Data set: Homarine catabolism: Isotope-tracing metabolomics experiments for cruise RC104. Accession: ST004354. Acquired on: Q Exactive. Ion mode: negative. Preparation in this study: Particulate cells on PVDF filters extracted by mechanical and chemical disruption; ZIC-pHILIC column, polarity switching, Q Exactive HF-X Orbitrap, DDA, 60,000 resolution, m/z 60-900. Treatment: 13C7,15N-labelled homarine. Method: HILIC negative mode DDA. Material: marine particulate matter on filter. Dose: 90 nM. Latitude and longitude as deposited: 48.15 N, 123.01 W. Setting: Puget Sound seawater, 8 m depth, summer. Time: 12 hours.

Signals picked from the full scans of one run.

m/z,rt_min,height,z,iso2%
78.905,8.74,2.0e4,-,-
262.738,8.76,7.2e4,-,-
307.677,8.76,4.8e4,-,-
356.875,8.76,4.6e4,-,-
158.844,8.76,4.4e4,-,-
358.873,8.76,4.3e4,-,-
455.869,8.76,3.0e4,-,-
266.734,8.76,2.9e4,-,-
470.862,8.76,2.2e4,-,-
61.004,8.76,1.8e4,-,-
264.736,8.78,7.3e4,-,-
178.843,8.78,6.8e4,-,-
205.900,8.78,5.5e4,-,-
167.851,8.78,4.8e4,-,-
162.840,8.78,4.4e4,-,-
457.866,8.78,4.1e4,-,-
459.865,8.78,3.5e4,-,-
200.822,8.78,3.3e4,-,-
203.902,8.78,2.8e4,-,-
123.705,8.78,1.5e4,-,-
391.666,8.80,4.8e4,-,-
218.895,8.80,4.8e4,-,-
233.932,8.80,3.2e4,-,-
245.808,8.80,1.8e4,-,-
336.327,8.80,1.3e4,-,-
136.908,8.82,5.0e4,-,-
231.934,8.82,3.3e4,-,-
160.953,8.82,1.8e4,-,-
240.815,8.82,1.8e4,-,-
473.282,8.82,1.6e4,-,-
123.682,8.82,1.3e4,-,-
63.999,8.84,3.3e4,-,-
220.893,8.84,2.6e4,-,-
202.820,8.84,2.5e4,-,-
206.162,8.84,2.3e4,-,-
80.954,8.84,2.2e4,-,-
176.901,8.84,1.6e4,-,-
211.278,8.87,5.4e4,-,-
212.874,8.87,5.0e4,-,-
138.906,8.87,4.0e4,-,-
